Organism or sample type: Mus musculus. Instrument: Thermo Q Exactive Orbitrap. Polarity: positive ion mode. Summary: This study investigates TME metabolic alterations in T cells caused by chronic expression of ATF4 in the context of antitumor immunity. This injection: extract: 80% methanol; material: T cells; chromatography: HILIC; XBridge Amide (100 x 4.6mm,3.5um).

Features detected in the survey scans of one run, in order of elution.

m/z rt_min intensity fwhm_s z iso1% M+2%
142.0262 15.20 1.1e5 80 - - -
146.1590 15.20 8.3e4 91 - - -
183.1238 15.20 2.8e4 179 - - -
192.0393 15.20 1.9e4 80 - - -
231.2175 15.20 1.7e4 45 - - -
272.1501 15.23 2.8e4 161 - - -
132.1427 15.23 2.3e4 231 - - -
153.0651 15.23 2.1e4 17 - - -
132.1133 15.26 3.7e4 33 - - -
218.8596 15.29 2.3e4 165 - - -
121.0687 15.31 1.8e4 281 - - -
399.1436 15.37 1.0e5 40 1 18 -
132.1059 15.40 1.9e5 144 - - -
200.8936 15.40 2.2e4 215 - - -
224.1390 15.40 2.0e4 122 - - -
130.1057 15.40 1.6e4 59 - - -
246.1331 15.40 1.6e4 16 - - -
154.1224 15.43 1.6e4 16 - - -
156.0418 15.46 3.8e5 77 1 5 -
136.0214 15.46 2.0e4 212 - - -
198.2087 15.49 2.7e5 12 2 28 -
118.0903 15.49 4.9e4 176 - - -
166.0800 15.49 2.1e4 10 - - -
156.1381 15.49 2.1e4 210 - - -
104.0528 15.49 1.8e4 87 - - -
191.0811 15.49 1.6e4 33 - - -
153.0646 15.49 1.6e4 28 - - -
118.0826 15.52 4.0e4 14 - - -
217.1543 15.58 1.9e4 167 - - -
110.0712 15.58 1.6e4 106 - - -
257.1491 15.58 1.6e4 19 - - -
147.0761 15.61 4.9e4 411 - - -
197.0918 15.61 2.2e4 576 - - -
146.1449 15.61 2.1e4 134 - - -
428.0354 15.61 1.8e4 24 - - -
203.1499 15.63 1.1e5 24 - - -
132.1100 15.63 6.8e4 71 - - -
146.1602 15.63 6.6e4 21 - - -
178.0238 15.63 3.1e4 54 - - -
146.1745 15.63 3.0e4 49 - - -
146.1537 15.63 1.7e4 16 - - -
166.0933 15.66 2.2e4 33 - - -
189.0521 15.66 2.0e4 64 - - -
161.0707 15.66 1.7e4 45 - - -
132.0841 15.72 4.7e4 17 - - -
198.1234 15.72 1.7e4 161 - - -
75.0916 15.72 1.6e4 19 - - -
193.9976 15.75 3.0e4 80 - - -
178.1336 15.75 1.8e4 16 - - -
137.0649 15.75 1.7e4 91 - - -
193.0970 15.75 1.6e4 38 - - -
259.1284 15.75 1.6e4 59 - - -
194.0922 15.75 1.6e4 26 - - -
132.1187 15.78 4.5e4 45 - - -
175.1307 15.78 2.6e4 130 - - -
218.2111 15.78 2.0e4 108 - - -
195.1490 15.78 1.9e4 233 - - -
152.1180 15.78 1.8e4 49 - - -
177.1020 15.78 1.8e4 73 - - -
294.8542 15.78 1.7e4 21 - - -
182.1173 15.78 1.7e4 12 - - -
164.1279 15.81 2.3e4 87 - - -
157.1618 15.84 2.9e4 17 - - -
120.1017 15.84 1.7e4 68 - - -
175.1188 15.84 1.7e4 21 - - -
60.0574 15.84 1.6e4 17 - - -
217.1179 15.87 1.6e4 14 - - -
100.0392 15.92 1.6e4 73 - - -
160.9011 15.98 1.3e5 288 - - -
251.1994 15.98 2.2e4 31 - - -
200.1027 16.01 4.7e4 402 - - -
98.9187 16.01 2.6e4 124 - - -
102.0661 16.01 2.5e4 418 - - -
164.0817 16.01 1.6e4 9 - - -
132.0965 16.04 2.0e5 49 - - -
184.1330 16.04 1.9e4 99 - - -
60.0573 16.04 1.9e4 9 - - -
157.1783 16.04 1.7e4 38 - - -
199.1074 16.07 9.5e4 553 - - -
212.1026 16.07 7.0e4 388 - - -
132.0845 16.07 5.1e4 23 - - -
337.1709 16.07 3.8e4 137 - - -
390.9581 16.07 3.2e4 127 - - -
195.0762 16.07 2.3e4 437 - - -
338.1608 16.07 1.8e4 40 - - -
124.0239 16.07 1.6e4 19 - - -
157.1765 16.10 5.3e4 43 - - -
132.1201 16.10 3.8e4 21 - - -
262.9775 16.13 1.8e4 136 - - -
192.1380 16.13 1.7e4 92 - - -
132.0967 16.15 2.2e5 19 - - -
196.8776 16.15 6.4e4 290 - - -
157.1629 16.15 5.9e4 38 - - -
171.0761 16.15 3.9e4 413 - - -
148.0874 16.15 1.9e4 23 - - -
121.0840 16.18 4.4e4 374 - - -
210.1001 16.18 2.1e4 28 - - -
131.0855 16.18 1.7e4 28 - - -
152.8881 16.21 2.7e4 169 - - -
173.1647 16.21 1.8e4 43 - - -
